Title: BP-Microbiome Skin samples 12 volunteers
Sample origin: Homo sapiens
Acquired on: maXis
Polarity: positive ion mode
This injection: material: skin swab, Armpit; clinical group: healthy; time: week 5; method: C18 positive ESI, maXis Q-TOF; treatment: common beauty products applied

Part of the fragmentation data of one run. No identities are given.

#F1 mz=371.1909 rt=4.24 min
{"mz": [155.9964, 161.1277, 162.0248, 180.0799, 184.0739, 229.1953, 253.9478, 255.2066, 291.0904, 296.9702, 325.1798, 333.1575, 355.1747, 369.2365], "intensity": [39, 33, 33, 39, 39, 42, 34, 100, 40, 41, 41, 36, 33, 43]}

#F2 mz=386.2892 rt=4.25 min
{"mz": [76.0609, 85.0270, 133.1038, 165.1291, 218.8420, 238.1563, 284.2664, 312.8672, 332.7115, 335.1853, 337.1133, 341.4193, 353.3752, 386.2890], "intensity": [8, 8, 9, 9, 9, 11, 9, 9, 9, 9, 10, 10, 11, 100]}

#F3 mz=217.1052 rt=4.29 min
{"mz": [80.9444, 82.9419, 101.0566, 131.1249, 131.9754, 152.0810, 181.1485, 188.1307, 199.0997, 200.9328, 213.0957, 217.1040], "intensity": [41, 36, 27, 40, 32, 35, 6, 24, 46, 36, 42, 100]}

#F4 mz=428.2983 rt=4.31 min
{"mz": [93.0696, 147.0823, 213.1130, 217.1395, 220.1081, 226.9585, 236.0287, 257.1189, 263.9984, 281.1576, 343.1805, 377.2009, 395.2801, 428.3044], "intensity": [64, 57, 50, 46, 76, 42, 46, 72, 62, 50, 45, 46, 61, 100]}

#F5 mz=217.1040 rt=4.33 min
{"mz": [97.9927, 129.1249, 158.9624, 165.0013, 184.0253, 189.1300, 217.1025], "intensity": [20, 33, 8, 28, 25, 14, 100]}

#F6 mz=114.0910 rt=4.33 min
{"mz": [87.0914, 114.0920], "intensity": [26, 100]}

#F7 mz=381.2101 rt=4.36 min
{"mz": [121.1034, 161.1353, 165.1622, 175.1313, 205.1561, 214.1213, 272.9095, 283.2413, 284.2544, 287.1559, 303.1303, 322.9003, 365.2213, 379.2036], "intensity": [68, 60, 62, 59, 100, 63, 52, 56, 66, 56, 60, 69, 55, 54]}

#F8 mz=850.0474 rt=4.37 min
{"mz": [210.0827, 292.1053, 301.2504, 307.0957, 328.9690, 354.9087, 380.0247, 528.0096, 675.9817, 789.2919, 800.7935, 807.9980, 815.4634, 850.0435], "intensity": [20, 20, 25, 31, 25, 21, 22, 22, 22, 21, 21, 100, 26, 60]}

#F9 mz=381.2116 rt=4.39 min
{"mz": [116.1156, 118.0817, 133.0991, 144.9949, 151.0849, 163.1476, 175.1444, 185.0866, 187.1559, 239.1204, 249.1900, 283.2415, 298.0948, 339.2334], "intensity": [70, 49, 100, 43, 62, 59, 61, 74, 43, 61, 45, 49, 65, 47]}

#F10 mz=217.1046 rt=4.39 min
{"mz": [109.0421, 128.0700, 150.0044, 171.1347, 177.0279, 183.1070, 198.1641, 199.1307, 202.0390, 212.9971, 217.1035], "intensity": [14, 13, 11, 16, 18, 12, 14, 20, 22, 12, 100]}

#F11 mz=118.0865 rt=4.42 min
{"mz": [97.0016, 118.0856], "intensity": [11, 100]}

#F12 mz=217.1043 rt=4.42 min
{"mz": [131.0795, 134.9541, 158.0291, 171.1893, 171.9862, 188.1281, 194.9619, 201.1443, 217.1052], "intensity": [18, 21, 5, 7, 19, 20, 15, 16, 100]}

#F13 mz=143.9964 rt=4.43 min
{"mz": [84.9582, 103.0488, 104.0096, 122.0196, 125.0599, 125.9864], "intensity": [58, 78, 62, 100, 73, 81]}

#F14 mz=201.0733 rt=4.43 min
{"mz": [95.0865, 140.9637, 147.1525, 149.9826, 159.9767, 163.0919, 176.9724, 183.0102, 183.1259, 185.0246, 187.9673, 201.0702], "intensity": [55, 68, 44, 59, 77, 34, 54, 92, 63, 58, 52, 100]}

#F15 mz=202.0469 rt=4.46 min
{"mz": [85.1011, 101.9519, 133.9835, 143.0911, 159.9741, 177.9786, 181.0067, 202.0494], "intensity": [20, 53, 69, 35, 51, 49, 55, 100]}

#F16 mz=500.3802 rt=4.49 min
{"mz": [101.1106, 115.0769, 117.0686, 125.0531, 183.1069, 256.0110, 289.1739, 300.9815, 311.2341, 312.9866, 464.2778, 465.2872, 483.3547, 500.3849], "intensity": [45, 48, 43, 42, 44, 56, 40, 42, 40, 42, 100, 48, 76, 50]}

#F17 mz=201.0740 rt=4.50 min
{"mz": [87.0283, 111.1174, 119.0797, 121.1034, 134.0365, 167.1379, 177.9548, 180.0212, 183.1365, 184.0955, 184.1386, 195.0090, 197.9822, 201.0747], "intensity": [7, 21, 6, 29, 23, 17, 17, 20, 23, 13, 24, 20, 9, 100]}

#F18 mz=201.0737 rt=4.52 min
{"mz": [135.9419, 156.1752, 158.1565, 159.9691, 161.9995, 176.9697, 177.9787, 178.0662, 180.0106, 189.0726, 195.0978, 201.0745], "intensity": [40, 35, 32, 27, 29, 53, 48, 10, 39, 40, 41, 100]}

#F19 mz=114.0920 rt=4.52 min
{"mz": [94.3745, 114.0907], "intensity": [30, 100]}

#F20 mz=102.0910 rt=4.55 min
{"mz": [79.0198, 88.0227, 88.0718, 91.0232, 97.0289, 102.0904], "intensity": [35, 100, 3, 32, 32, 25]}

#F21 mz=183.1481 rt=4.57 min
{"mz": [86.0684, 101.0706, 123.0780, 124.0348, 137.9657, 141.9519, 156.1411, 159.9675, 160.9737, 162.0095, 165.0906, 168.0359, 181.0521, 183.1484], "intensity": [38, 30, 41, 32, 41, 43, 54, 100, 46, 35, 28, 35, 31, 34]}

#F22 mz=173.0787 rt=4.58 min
{"mz": [113.0979, 128.1037, 129.9711, 130.0890, 131.1136, 131.9297, 132.0051, 157.1206, 173.0773], "intensity": [56, 38, 33, 39, 41, 48, 41, 29, 100]}

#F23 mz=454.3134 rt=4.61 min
{"mz": [97.0975, 101.0587, 144.1059, 168.0386, 208.1167, 217.0782, 229.0419, 230.0780, 251.1678, 282.0687, 325.8686, 393.0468, 452.2530, 454.3175], "intensity": [20, 20, 21, 32, 20, 20, 23, 21, 25, 23, 19, 20, 18, 100]}

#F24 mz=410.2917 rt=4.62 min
{"mz": [99.0405, 100.0839, 117.0708, 133.1221, 138.9085, 139.1153, 146.1030, 151.1108, 157.0510, 168.0463, 189.1656, 329.2397, 378.0821, 410.2906], "intensity": [6, 6, 6, 7, 6, 6, 6, 7, 11, 7, 7, 6, 7, 100]}

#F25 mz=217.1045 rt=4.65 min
{"mz": [95.1214, 124.0858, 133.9651, 140.9991, 163.0791, 177.1496, 192.9657, 195.0867, 201.1499, 217.1070], "intensity": [22, 21, 17, 14, 20, 4, 19, 14, 16, 100]}

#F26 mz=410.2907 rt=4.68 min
{"mz": [83.0831, 87.0413, 89.0577, 109.0795, 137.1288, 145.0643, 173.1499, 183.1149, 195.1061, 321.2236, 331.2190, 332.2581, 367.1841, 410.2899], "intensity": [10, 9, 10, 11, 9, 10, 10, 11, 12, 11, 12, 10, 12, 100]}

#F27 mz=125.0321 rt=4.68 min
{"mz": [84.9563, 106.0304, 125.0286], "intensity": [52, 36, 100]}

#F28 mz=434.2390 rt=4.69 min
{"mz": [125.0953, 162.0197, 166.1626, 169.0941, 175.1523, 227.1264, 345.0244, 353.2516, 365.3276, 377.8924, 404.6625, 413.7584, 417.2044, 418.2101], "intensity": [32, 32, 28, 33, 33, 28, 27, 27, 33, 32, 37, 30, 100, 36]}

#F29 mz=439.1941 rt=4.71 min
{"mz": [87.0395, 115.1131, 140.0800, 149.1219, 169.0864, 173.1455, 241.2215, 261.0226, 263.1660, 299.2424, 321.3200, 365.2755, 437.2151, 439.1965], "intensity": [19, 16, 18, 17, 20, 19, 20, 22, 18, 17, 17, 21, 17, 100]}

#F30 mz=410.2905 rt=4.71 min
{"mz": [107.0790, 149.0928, 156.1355, 208.1310, 251.1835, 258.1306, 300.7298, 351.2036, 363.1312, 363.2032, 369.1639, 383.2715, 400.2601, 410.2885], "intensity": [26, 20, 18, 18, 17, 23, 23, 26, 29, 29, 15, 20, 20, 100]}
